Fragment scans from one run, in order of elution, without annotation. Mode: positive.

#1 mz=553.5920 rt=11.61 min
{"mz": [245.148, 263.135, 264.091, 273.127, 291.704, 371.209, 374.219, 374.748, 375.245, 397.204, 398.215, 473.205, 489.072, 490.251, 491.285, 499.214, 507.235, 508.147, 509.184, 510.193, 516.258, 516.791, 517.202, 518.153, 519.188, 533.247, 534.252, 535.212, 535.635, 535.812, 536.149, 536.304, 537.153], "intensity": [4, 9, 3, 7, 3, 12, 13, 6, 4, 5, 6, 4, 3, 3, 5, 4, 15, 6, 11, 5, 4, 3, 49, 26, 3, 3, 12, 100, 7, 3, 25, 4, 6]}

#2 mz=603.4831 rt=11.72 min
{"mz": [268.062, 269.107, 270.185, 313.110, 314.139, 323.158, 349.150, 350.177, 365.157, 366.235, 515.260, 516.245, 541.234, 542.211, 543.145, 559.247, 560.246, 561.271, 567.254, 585.208, 586.152], "intensity": [4, 16, 5, 81, 12, 3, 32, 9, 10, 4, 46, 14, 27, 12, 3, 100, 34, 5, 3, 31, 8]}

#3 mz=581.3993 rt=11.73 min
{"mz": [203.013, 231.133, 245.159, 273.138, 274.161, 291.141, 292.124, 292.348, 327.171, 328.215, 369.207, 501.235, 517.258, 519.233, 527.281, 535.193, 545.226, 545.726, 546.227, 563.216, 563.664, 564.166, 564.675], "intensity": [12, 6, 4, 46, 8, 37, 12, 3, 6, 3, 3, 6, 7, 4, 12, 18, 66, 4, 29, 100, 7, 31, 7]}

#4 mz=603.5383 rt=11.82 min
{"mz": [269.023, 313.055, 314.093, 323.258, 349.166, 350.139, 365.233, 366.238, 433.162, 497.283, 515.318, 516.278, 541.243, 542.279, 559.241, 560.233, 567.266, 585.215, 586.219, 587.269], "intensity": [9, 33, 5, 3, 23, 6, 8, 5, 5, 4, 45, 9, 17, 10, 100, 27, 4, 24, 10, 3]}

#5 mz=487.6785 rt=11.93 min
{"mz": [151.047, 159.176, 183.865, 263.021, 263.928, 265.084, 277.053, 284.084, 288.147, 293.167, 299.021, 305.130, 307.022, 333.084, 345.114, 359.335, 361.959, 394.803, 408.366, 415.303, 422.455, 428.266, 443.052, 443.335, 444.366, 468.237, 469.177, 473.709], "intensity": [27, 10, 28, 22, 20, 32, 25, 11, 64, 4, 13, 21, 36, 32, 7, 13, 18, 15, 21, 100, 7, 27, 5, 57, 45, 4, 9, 26]}

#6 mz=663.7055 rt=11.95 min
{"mz": [236.092, 308.928, 336.106, 354.094, 367.065, 368.109, 433.401, 434.169, 435.200, 449.234, 467.231, 487.300, 495.122, 516.584, 518.166, 531.303, 543.332, 545.259, 549.237, 550.256, 551.390, 565.181, 566.204, 583.176, 590.238, 592.303, 607.398, 608.324, 632.710, 639.245, 644.339, 645.327, 646.398, 647.260, 654.284, 655.241], "intensity": [16, 16, 38, 24, 15, 15, 16, 24, 31, 22, 19, 15, 34, 15, 27, 15, 15, 25, 100, 35, 28, 64, 18, 25, 17, 21, 16, 18, 26, 19, 16, 36, 28, 18, 16, 18]}

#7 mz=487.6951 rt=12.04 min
{"mz": [209.960, 217.084, 229.053, 248.147, 273.120, 277.128, 285.178, 291.212, 291.898, 295.128, 297.059, 305.081, 305.204, 331.183, 332.115, 352.991, 377.357, 398.241, 399.303, 400.272, 407.272, 417.272, 426.421, 429.209, 433.085, 443.229, 445.273, 446.184, 451.148, 453.741, 467.772, 468.314, 468.920, 469.333, 470.363, 471.153], "intensity": [20, 24, 19, 28, 24, 53, 22, 19, 38, 20, 24, 40, 20, 23, 26, 22, 26, 23, 28, 27, 23, 20, 30, 31, 39, 21, 38, 23, 26, 36, 19, 34, 45, 100, 66, 41]}

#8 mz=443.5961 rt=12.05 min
{"mz": [173.113, 191.095, 209.022, 213.039, 216.998, 217.178, 219.147, 225.179, 267.084, 300.085, 309.023, 315.197, 319.108, 320.085, 331.147, 333.272, 337.678, 341.119, 359.272, 364.272, 373.169, 385.083, 402.884, 409.195, 409.399, 415.147, 423.053, 423.434, 424.346, 425.094, 425.341, 426.376, 427.305, 433.148, 434.472, 435.115], "intensity": [16, 14, 15, 16, 9, 13, 13, 12, 20, 9, 16, 13, 90, 17, 9, 12, 26, 10, 18, 13, 19, 9, 15, 19, 15, 20, 15, 10, 13, 33, 65, 33, 100, 10, 9, 12]}

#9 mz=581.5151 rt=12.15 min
{"mz": [203.004, 273.122, 274.055, 291.128, 291.695, 292.074, 327.164, 369.178, 501.259, 502.277, 517.258, 518.329, 519.248, 527.188, 528.211, 535.259, 536.217, 545.212, 546.239, 563.200, 563.593, 563.952, 564.205, 564.650], "intensity": [5, 16, 4, 18, 5, 6, 3, 4, 6, 4, 8, 4, 5, 7, 5, 42, 13, 100, 36, 78, 8, 7, 16, 4]}

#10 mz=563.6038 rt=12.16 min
{"mz": [273.116, 327.202, 343.310, 369.225, 475.260, 499.253, 501.285, 502.297, 517.287, 518.284, 519.288, 527.217, 528.354, 535.247, 536.186, 545.219, 546.142, 547.213], "intensity": [10, 7, 3, 7, 5, 5, 18, 7, 13, 7, 4, 12, 6, 30, 7, 100, 37, 7]}

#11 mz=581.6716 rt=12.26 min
{"mz": [203.051, 273.065, 274.092, 291.126, 291.680, 292.113, 327.200, 343.251, 370.168, 475.218, 499.219, 501.269, 502.226, 517.087, 517.283, 518.253, 519.310, 527.154, 528.199, 535.269, 536.226, 537.156, 544.396, 544.747, 545.199, 546.231, 547.232, 563.194, 563.700, 564.153, 565.279, 572.239], "intensity": [6, 21, 6, 16, 9, 3, 13, 4, 4, 4, 3, 6, 4, 9, 12, 3, 6, 7, 5, 23, 15, 3, 4, 5, 100, 49, 4, 88, 9, 23, 3, 3]}

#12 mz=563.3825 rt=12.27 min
{"mz": [273.126, 327.136, 343.215, 369.138, 475.220, 501.265, 502.369, 517.229, 518.222, 519.349, 527.232, 528.250, 535.240, 536.268, 545.189, 546.201, 547.243], "intensity": [6, 6, 5, 5, 8, 18, 5, 13, 8, 4, 12, 6, 12, 6, 100, 32, 3]}

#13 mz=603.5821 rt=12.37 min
{"mz": [269.140, 313.087, 314.080, 349.154, 365.181, 433.237, 515.262, 516.299, 517.338, 541.208, 542.219, 543.167, 559.271, 560.230, 561.218, 567.176, 585.208, 586.135], "intensity": [14, 22, 6, 10, 6, 5, 46, 17, 3, 25, 8, 3, 100, 33, 5, 4, 30, 8]}

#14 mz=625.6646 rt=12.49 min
{"mz": [313.105, 314.130, 331.116, 335.138, 336.135, 581.375, 607.309], "intensity": [100, 16, 13, 11, 6, 6, 3]}

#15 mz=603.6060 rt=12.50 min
{"mz": [269.137, 273.138, 291.089, 313.107, 314.130, 349.159, 365.212, 366.146, 515.272, 516.272, 517.374, 523.310, 541.266, 542.307, 559.282, 560.241, 561.276, 567.318, 584.375, 585.184, 585.495, 586.214], "intensity": [11, 3, 6, 25, 7, 8, 14, 4, 42, 12, 3, 4, 16, 7, 100, 28, 7, 4, 3, 29, 4, 11]}

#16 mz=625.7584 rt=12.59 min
{"mz": [245.107, 273.139, 274.114, 291.072, 309.129, 313.136, 314.069, 327.227, 331.186, 333.226, 335.120, 369.217, 475.360, 499.312, 500.351, 501.289, 502.260, 517.269, 518.206, 518.413, 519.272, 527.247, 528.168, 535.191, 536.142, 544.637, 545.209, 546.180, 563.178, 564.239, 581.270, 582.391, 583.244, 607.340, 608.284], "intensity": [3, 15, 5, 12, 4, 38, 6, 14, 12, 3, 6, 10, 4, 5, 6, 22, 4, 15, 3, 4, 4, 13, 5, 20, 5, 3, 100, 30, 43, 6, 34, 13, 35, 6, 5]}

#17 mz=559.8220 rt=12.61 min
{"mz": [203.123, 215.928, 239.054, 259.098, 269.127, 271.167, 284.115, 295.189, 302.144, 313.051, 323.190, 325.238, 339.282, 365.122, 393.117, 405.150, 409.161, 423.818, 427.397, 471.318, 493.113, 497.235, 501.250, 512.450, 513.261, 514.311, 515.258, 516.246, 517.339, 518.272, 531.257, 540.327, 541.233, 542.241, 543.225, 543.489], "intensity": [3, 3, 3, 3, 4, 6, 3, 24, 4, 14, 11, 4, 6, 8, 4, 4, 8, 3, 4, 8, 5, 5, 3, 4, 22, 8, 100, 31, 14, 3, 6, 3, 51, 19, 9, 5]}

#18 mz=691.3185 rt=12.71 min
{"mz": [223.069, 232.123, 319.050, 336.134, 337.104, 350.168, 351.207, 353.009, 410.193, 438.210, 463.166, 465.181, 481.165, 494.022, 549.401, 550.444, 563.251, 564.267, 571.385, 573.150, 575.221, 577.257, 603.102, 620.397, 629.444, 643.180, 645.363, 648.343, 654.311, 657.132, 671.295, 672.265, 673.227, 673.562, 687.298, 689.350], "intensity": [12, 16, 13, 32, 19, 80, 16, 8, 16, 8, 16, 9, 18, 8, 17, 14, 100, 26, 11, 11, 9, 45, 9, 11, 7, 11, 12, 12, 9, 9, 16, 12, 11, 9, 59, 54]}

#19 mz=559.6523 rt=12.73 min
{"mz": [203.038, 220.941, 273.128, 274.038, 291.082, 295.084, 309.046, 313.125, 314.160, 345.129, 349.112, 441.272, 458.556, 469.235, 485.148, 513.327, 514.397, 515.240, 515.420, 516.340, 517.297, 522.129, 523.327, 528.753, 539.245, 540.301, 541.259, 542.169, 542.440, 555.273, 555.783, 556.198, 556.310, 557.308], "intensity": [11, 3, 15, 4, 6, 6, 5, 4, 4, 5, 6, 3, 4, 4, 3, 16, 5, 15, 4, 4, 5, 5, 4, 6, 8, 8, 10, 3, 3, 100, 11, 12, 4, 10]}

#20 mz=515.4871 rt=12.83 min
{"mz": [162.965, 192.990, 217.096, 221.071, 231.084, 235.115, 265.138, 284.866, 303.085, 304.053, 305.038, 310.984, 329.053, 359.084, 373.961, 399.334, 413.209, 434.091, 468.147, 469.116, 469.389, 470.157, 471.311, 480.584, 484.678, 489.213, 491.678, 493.180, 496.242, 497.157, 497.509, 499.156, 499.298, 505.742, 507.117, 513.385], "intensity": [25, 24, 41, 33, 31, 31, 42, 25, 26, 34, 30, 44, 27, 37, 23, 28, 26, 48, 31, 31, 47, 29, 43, 26, 27, 39, 30, 24, 100, 33, 46, 55, 36, 31, 53, 58]}

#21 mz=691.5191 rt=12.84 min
{"mz": [336.125, 350.191, 351.155, 352.285, 401.175, 411.310, 463.150, 477.268, 526.285, 549.474, 550.405, 559.368, 563.173, 563.329, 564.342, 571.380, 575.307, 576.369, 577.221, 579.251, 630.305, 645.431, 646.483, 647.373, 648.263, 671.392, 672.357, 673.343, 673.744, 674.306, 675.412, 681.338, 687.266, 688.357, 689.223, 689.508], "intensity": [11, 24, 10, 15, 8, 12, 10, 13, 7, 53, 17, 8, 25, 11, 12, 7, 46, 17, 31, 9, 7, 7, 10, 13, 8, 14, 15, 10, 7, 7, 7, 8, 100, 14, 46, 18]}

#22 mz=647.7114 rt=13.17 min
{"mz": [221.081, 313.040, 317.115, 321.073, 334.198, 335.202, 335.373, 339.107, 349.141, 351.292, 367.253, 461.209, 466.437, 475.250, 487.376, 490.257, 493.209, 494.334, 495.178, 519.152, 528.303, 537.353, 559.181, 585.361, 599.286, 600.853, 601.370, 602.312, 603.462, 606.241, 614.334, 628.365, 629.443, 630.460, 631.331, 646.163], "intensity": [44, 23, 33, 44, 43, 29, 27, 26, 38, 52, 25, 28, 29, 62, 35, 58, 26, 27, 23, 68, 57, 22, 45, 34, 34, 31, 37, 32, 29, 25, 45, 92, 100, 74, 53, 26]}

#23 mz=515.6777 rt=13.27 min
{"mz": [160.928, 215.959, 230.898, 237.190, 242.017, 252.968, 258.053, 260.897, 265.187, 305.060, 322.115, 325.053, 329.962, 332.121, 359.209, 361.147, 366.991, 395.280, 404.241, 405.338, 417.397, 423.428, 435.303, 450.178, 455.263, 456.366, 471.319, 472.084, 472.307, 478.085, 487.367, 490.557, 495.871, 497.268, 497.557, 499.304], "intensity": [38, 55, 21, 21, 18, 30, 16, 27, 19, 33, 21, 34, 28, 29, 19, 20, 28, 66, 28, 19, 35, 61, 18, 18, 34, 59, 45, 17, 19, 23, 53, 31, 59, 100, 16, 49]}

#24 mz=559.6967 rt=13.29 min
{"mz": [270.178, 272.959, 291.115, 302.209, 323.022, 333.081, 363.161, 365.239, 367.242, 368.085, 377.235, 389.217, 391.093, 392.870, 409.306, 415.118, 433.110, 434.190, 439.240, 440.334, 449.406, 471.136, 480.324, 491.304, 513.201, 514.194, 515.228, 516.266, 517.320, 523.378, 527.305, 540.300, 541.174, 542.193, 543.303, 551.743], "intensity": [5, 5, 3, 4, 3, 6, 4, 4, 8, 6, 7, 3, 4, 3, 9, 5, 7, 9, 5, 4, 4, 6, 4, 4, 6, 7, 100, 40, 9, 4, 4, 8, 20, 5, 9, 6]}

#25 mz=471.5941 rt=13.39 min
{"mz": [172.031, 178.053, 193.209, 205.053, 215.131, 217.053, 228.084, 259.022, 265.334, 279.273, 302.184, 330.304, 338.235, 344.949, 346.053, 347.217, 359.148, 362.678, 363.136, 383.303, 384.965, 387.177, 392.164, 401.023, 405.129, 411.424, 425.221, 427.173, 435.389, 441.077, 444.133, 452.457, 453.231, 454.163, 455.174, 467.171], "intensity": [35, 23, 23, 56, 26, 29, 34, 35, 23, 52, 31, 28, 27, 26, 25, 31, 23, 22, 28, 36, 32, 30, 45, 29, 29, 25, 22, 30, 48, 34, 35, 39, 57, 23, 100, 36]}

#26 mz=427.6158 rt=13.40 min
{"mz": [159.153, 190.058, 195.062, 202.116, 213.119, 219.241, 227.147, 249.152, 267.127, 283.210, 284.071, 285.157, 300.998, 301.210, 303.120, 309.201, 310.142, 313.244, 316.166, 317.178, 324.278, 326.137, 336.116, 357.155, 368.382, 381.224, 383.231, 384.215, 391.350, 392.226, 393.242, 407.360, 408.375, 408.989, 409.316, 410.220], "intensity": [14, 7, 6, 7, 11, 8, 7, 8, 8, 16, 8, 31, 7, 12, 14, 23, 13, 14, 8, 7, 10, 10, 6, 8, 9, 13, 16, 7, 9, 18, 8, 22, 40, 14, 100, 38]}

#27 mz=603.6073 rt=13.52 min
{"mz": [265.159, 269.160, 273.069, 274.155, 277.162, 291.082, 293.127, 295.106, 313.094, 349.148, 405.180, 417.264, 447.372, 449.241, 461.100, 472.303, 475.291, 505.099, 515.296, 516.272, 539.512, 541.017, 541.231, 542.360, 543.258, 545.262, 559.249, 560.305, 561.397, 563.074, 567.209, 582.277, 582.746, 585.290, 586.320, 587.311], "intensity": [7, 6, 10, 5, 7, 15, 10, 5, 24, 6, 7, 14, 5, 5, 5, 5, 6, 5, 30, 11, 8, 5, 10, 6, 6, 6, 100, 23, 8, 5, 5, 5, 9, 49, 12, 9]}

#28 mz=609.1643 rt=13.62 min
{"mz": [259.047, 313.085, 314.085, 331.112, 332.154, 355.001, 591.299], "intensity": [3, 22, 5, 100, 14, 6, 4]}

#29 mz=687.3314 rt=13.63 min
{"mz": [319.149, 333.167, 335.246, 341.168, 349.082, 350.107, 351.202, 353.274, 375.281, 389.290, 391.191, 392.161, 405.242, 407.286, 517.303, 518.312, 519.286, 535.311, 547.308, 557.420, 560.221, 569.377, 587.440, 599.326, 600.279, 600.456, 631.376, 641.341, 643.285, 647.594, 651.376, 667.419, 668.358, 669.420, 670.389, 685.588], "intensity": [11, 13, 27, 7, 13, 8, 26, 10, 11, 13, 27, 9, 15, 9, 10, 14, 8, 22, 14, 10, 7, 7, 12, 100, 25, 8, 29, 14, 17, 8, 7, 13, 8, 76, 41, 8]}

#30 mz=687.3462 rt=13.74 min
{"mz": [317.157, 319.267, 333.147, 335.098, 335.249, 349.120, 351.222, 373.209, 389.157, 391.202, 403.198, 405.294, 407.159, 513.329, 515.373, 516.269, 517.316, 518.289, 531.364, 535.380, 545.234, 547.347, 557.381, 558.335, 597.296, 598.275, 599.214, 600.273, 639.371, 640.298, 641.327, 642.435, 667.361, 668.433, 669.412, 670.417], "intensity": [12, 12, 10, 30, 13, 24, 29, 14, 16, 26, 12, 12, 8, 13, 13, 28, 10, 16, 9, 14, 16, 15, 20, 16, 100, 29, 20, 13, 14, 10, 28, 18, 83, 47, 64, 42]}

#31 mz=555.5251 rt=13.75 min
{"mz": [202.840, 222.096, 230.865, 307.092, 319.096, 340.962, 371.109, 379.342, 383.460, 393.291, 423.178, 425.272, 426.194, 427.318, 441.271, 442.268, 443.250, 475.266, 482.210, 483.250, 497.341, 497.746, 509.226, 511.225, 512.243, 519.804, 520.322, 524.210, 534.276, 536.227, 536.844, 537.355, 538.068, 538.398, 539.449, 547.180], "intensity": [11, 14, 10, 11, 12, 13, 14, 11, 19, 13, 12, 22, 13, 12, 66, 13, 26, 22, 15, 11, 19, 10, 15, 78, 13, 13, 14, 24, 10, 27, 15, 100, 15, 17, 18, 11]}

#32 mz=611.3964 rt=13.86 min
{"mz": [239.151, 243.150, 259.071, 269.070, 277.092, 313.115, 314.260, 317.183, 318.156, 319.241, 325.278, 327.242, 329.116, 331.089, 332.150, 333.218, 335.147, 355.006, 356.027, 373.131, 427.275, 429.213, 459.323, 507.235, 553.343, 555.229, 563.333, 565.386, 567.282, 591.151, 591.394, 591.693, 593.189, 593.446, 594.311, 595.365], "intensity": [6, 7, 14, 7, 6, 66, 15, 19, 6, 6, 9, 15, 8, 100, 15, 8, 8, 39, 16, 6, 6, 11, 7, 8, 6, 8, 6, 23, 7, 8, 6, 7, 8, 7, 12, 52]}

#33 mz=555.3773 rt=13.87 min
{"mz": [221.082, 272.290, 277.057, 295.340, 297.123, 313.197, 325.208, 327.245, 331.269, 381.201, 385.089, 399.206, 425.163, 427.340, 453.304, 471.378, 480.229, 491.253, 493.305, 497.309, 499.320, 507.366, 509.166, 509.519, 511.250, 517.363, 519.409, 520.416, 535.246, 536.064, 536.333, 537.077, 537.322, 538.159, 538.524, 551.280], "intensity": [53, 18, 54, 18, 21, 30, 18, 22, 20, 24, 25, 20, 49, 34, 88, 41, 23, 36, 29, 95, 24, 25, 23, 34, 61, 19, 20, 38, 100, 29, 20, 63, 88, 43, 81, 20]}

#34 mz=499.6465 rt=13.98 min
{"mz": [205.084, 235.137, 244.022, 269.282, 279.190, 291.145, 305.316, 306.022, 327.085, 329.116, 331.023, 381.264, 384.393, 385.170, 411.147, 416.084, 438.304, 441.299, 442.393, 444.366, 447.185, 452.293, 453.359, 454.201, 455.169, 463.471, 465.178, 467.364, 469.189, 480.339, 480.509, 481.007, 481.208, 481.383, 482.309, 483.353], "intensity": [33, 49, 32, 49, 44, 54, 40, 45, 43, 54, 45, 41, 58, 44, 39, 36, 42, 33, 40, 34, 33, 39, 79, 48, 74, 42, 56, 40, 35, 76, 43, 32, 100, 38, 70, 86]}

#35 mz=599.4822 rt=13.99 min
{"mz": [176.930, 221.030, 245.128, 263.100, 283.132, 289.158, 307.221, 321.263, 335.128, 337.202, 367.195, 371.189, 379.220, 405.179, 415.245, 427.480, 443.234, 445.380, 447.213, 465.244, 486.178, 493.235, 511.203, 512.203, 513.384, 525.311, 554.391, 555.214, 556.239, 557.154, 567.397, 580.307, 581.400, 582.477, 593.086, 597.326], "intensity": [13, 25, 22, 97, 14, 13, 15, 13, 23, 16, 16, 15, 34, 14, 17, 16, 13, 19, 29, 13, 15, 14, 34, 12, 24, 15, 16, 64, 22, 16, 14, 28, 66, 100, 15, 20]}

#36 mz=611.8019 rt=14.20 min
{"mz": [255.212, 311.303, 313.067, 317.181, 319.183, 327.120, 331.113, 332.136, 333.122, 335.234, 355.019, 355.966, 383.106, 393.272, 461.217, 507.327, 525.255, 541.401, 567.454, 575.353, 592.246, 593.326, 594.419, 595.244, 595.419], "intensity": [3, 5, 10, 6, 5, 4, 100, 22, 15, 12, 20, 4, 4, 4, 4, 6, 3, 4, 4, 3, 3, 7, 4, 7, 4]}

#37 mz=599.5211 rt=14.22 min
{"mz": [219.036, 261.101, 271.122, 281.077, 318.109, 319.131, 337.204, 338.246, 343.254, 345.057, 347.156, 354.157, 371.126, 379.266, 419.147, 447.183, 460.139, 467.268, 467.451, 471.421, 501.363, 507.114, 512.996, 529.303, 534.321, 537.176, 555.209, 556.342, 557.245, 563.316, 564.565, 580.362, 581.281, 582.035, 582.400, 583.261], "intensity": [16, 20, 20, 15, 27, 29, 21, 18, 36, 18, 27, 18, 20, 37, 16, 14, 15, 16, 17, 17, 15, 17, 14, 21, 14, 38, 83, 39, 14, 13, 19, 15, 100, 27, 73, 28]}

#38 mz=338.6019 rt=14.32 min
{"mz": [109.112, 111.082, 135.127, 137.114, 139.105, 142.093, 149.108, 163.114, 170.166, 177.172, 191.159, 192.111, 198.129, 205.188, 212.169, 219.239, 221.262, 226.199, 233.236, 240.255, 247.142, 254.232, 268.259, 282.344, 296.263, 303.285, 304.302, 321.266, 322.325], "intensity": [7, 4, 13, 6, 4, 5, 9, 11, 5, 7, 5, 3, 3, 5, 5, 5, 3, 3, 6, 4, 4, 5, 6, 5, 4, 90, 17, 100, 24]}

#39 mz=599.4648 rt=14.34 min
{"mz": [181.151, 261.070, 262.022, 263.159, 291.082, 303.122, 309.085, 317.171, 319.130, 335.144, 371.188, 405.189, 425.246, 441.300, 443.362, 467.219, 474.424, 493.306, 511.313, 537.088, 553.310, 554.022, 555.267, 556.211, 561.228, 562.327, 563.398, 564.275, 579.351, 580.314, 581.497, 582.177, 582.630, 583.186, 591.584, 597.301], "intensity": [22, 29, 14, 15, 18, 18, 16, 23, 37, 31, 22, 34, 23, 19, 16, 30, 20, 25, 15, 22, 29, 15, 100, 25, 21, 15, 25, 15, 14, 46, 37, 26, 19, 17, 28, 19]}

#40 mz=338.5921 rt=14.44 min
{"mz": [109.136, 111.105, 114.140, 121.115, 125.083, 139.105, 149.095, 156.121, 163.169, 164.806, 165.099, 170.101, 177.105, 179.139, 184.152, 191.071, 193.138, 205.200, 212.220, 221.167, 226.176, 233.288, 235.163, 237.146, 240.197, 247.047, 251.159, 254.273, 255.181, 268.283, 296.238, 303.270, 304.316, 321.281, 322.262], "intensity": [9, 12, 4, 10, 3, 6, 16, 3, 10, 4, 4, 4, 8, 6, 4, 7, 3, 6, 3, 3, 4, 6, 4, 5, 4, 3, 4, 4, 4, 13, 4, 84, 29, 100, 21]}

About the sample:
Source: Fungi
Instrument: amaZon X
Study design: Crude extracts of many fungal strains isolated from plant root endosphere were profiled by UPLC-ESI-MS/MS for chemotaxonomy. Each run is a different strain in pure culture.
Preparation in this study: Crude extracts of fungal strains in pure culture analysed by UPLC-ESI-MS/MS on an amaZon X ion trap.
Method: UPLC-ESI-MS/MS, amaZon X
Material: crude extract of pure fungal culture
Setting: root endosphere isolate
Study: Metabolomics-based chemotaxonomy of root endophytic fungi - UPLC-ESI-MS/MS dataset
